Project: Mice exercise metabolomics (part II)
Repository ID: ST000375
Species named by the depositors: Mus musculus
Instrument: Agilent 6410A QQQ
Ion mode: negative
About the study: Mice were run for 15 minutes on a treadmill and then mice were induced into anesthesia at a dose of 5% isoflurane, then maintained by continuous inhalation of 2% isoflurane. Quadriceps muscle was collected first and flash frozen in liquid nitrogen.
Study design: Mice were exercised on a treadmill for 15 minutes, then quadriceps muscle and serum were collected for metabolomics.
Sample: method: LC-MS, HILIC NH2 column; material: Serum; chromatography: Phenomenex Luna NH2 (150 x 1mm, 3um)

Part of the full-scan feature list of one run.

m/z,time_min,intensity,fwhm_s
302.952,16.25,5.1e3,9
265.049,16.32,1.7e4,8
784.151,16.33,4.8e3,8
565.052,16.37,6.3e3,9
171.073,16.38,9.4e3,8
134.920,16.42,7.9e3,8
322.050,16.47,2.0e4,7
322.047,16.48,1.9e4,7
247.044,16.53,8.4e3,17
232.928,16.55,4.7e3,25
172.961,16.57,5.6e3,40
249.041,16.58,4.4e3,28
323.032,16.60,6.1e4,7
360.988,16.60,5.4e3,8
396.964,16.60,5.2e3,9
399.031,16.65,4.2e3,8
346.058,16.67,5.5e4,8
361.077,16.67,3.9e4,8
360.076,16.67,5.2e3,7
384.013,16.67,4.9e3,8
419.990,16.67,4.7e3,8
1079.260,16.77,8.8e3,5
175.045,16.77,7.4e3,58
992.040,16.77,6.9e3,8
207.071,16.77,5.0e3,55
1079.161,16.78,1.0e4,13
1187.184,16.78,8.3e3,8
985.735,16.80,4.4e4,12
1187.078,16.80,9.5e3,16
1183.078,16.82,3.5e4,11
1183.379,16.82,2.4e4,13
1183.477,16.82,1.9e4,13
1075.711,16.83,3.1e4,12
988.909,16.83,1.6e4,9
1187.287,16.83,6.5e3,14
255.235,16.90,4.3e3,78
170.903,17.08,4.5e3,53
134.926,17.15,5.4e3,51
352.861,17.20,4.4e3,47
78.961,17.23,7.1e3,51
504.768,17.25,4.6e3,44
368.836,17.27,1.1e4,43
198.919,17.32,4.2e3,47
232.904,17.33,4.0e4,42
174.948,17.33,2.1e4,50
254.915,17.37,8.9e3,42
176.937,17.38,3.8e4,37
330.880,17.38,3.3e4,37
216.929,17.38,9.3e3,46
194.948,17.40,4.8e4,37
214.893,17.40,8.4e3,44
332.880,17.40,4.6e3,34
234.910,17.42,7.2e3,44
602.744,17.42,5.3e3,39
700.721,17.43,5.7e3,34
450.838,17.43,5.0e3,39
428.856,17.45,1.6e4,37
96.971,17.45,1.5e4,43
564.789,17.45,1.2e4,34
314.898,17.45,8.0e3,32
334.879,17.48,7.7e3,37
466.812,17.50,1.4e4,39
236.904,17.50,1.1e4,42
611.145,17.63,5.7e4,7
558.065,17.63,1.1e4,21
305.068,17.63,5.8e3,4
649.101,17.65,7.4e3,7
362.052,17.68,5.7e4,7
134.897,17.70,9.7e3,6
194.908,17.70,7.6e3,6
400.008,17.70,4.8e3,6
601.323,17.72,1.1e4,7
587.308,17.72,7.5e3,7
208.937,17.82,7.4e3,16
286.914,17.82,5.8e3,12
247.044,17.83,7.1e3,14
175.045,17.85,6.4e3,45
306.078,17.92,6.8e3,9
458.929,17.95,6.0e3,29
482.973,17.97,9.1e3,19
420.973,18.00,1.3e4,27
831.017,18.00,6.0e3,21
502.995,18.02,1.1e4,20
446.020,18.02,4.3e3,22
384.997,18.07,6.9e4,25
445.017,18.10,2.8e4,23
369.023,18.12,1.5e4,25
407.004,18.12,1.0e4,18
422.965,18.12,7.9e3,25
504.985,18.12,5.4e3,19
425.018,18.13,2.9e4,19
1119.045,18.13,1.6e4,16
770.999,18.13,1.0e4,20
267.075,18.13,7.5e3,18
733.043,18.15,6.6e4,19
755.041,18.15,9.5e3,15
1103.071,18.15,7.4e3,17
347.041,18.17,1.1e6,19
695.088,18.17,4.3e5,14
1081.090,18.17,5.6e4,14
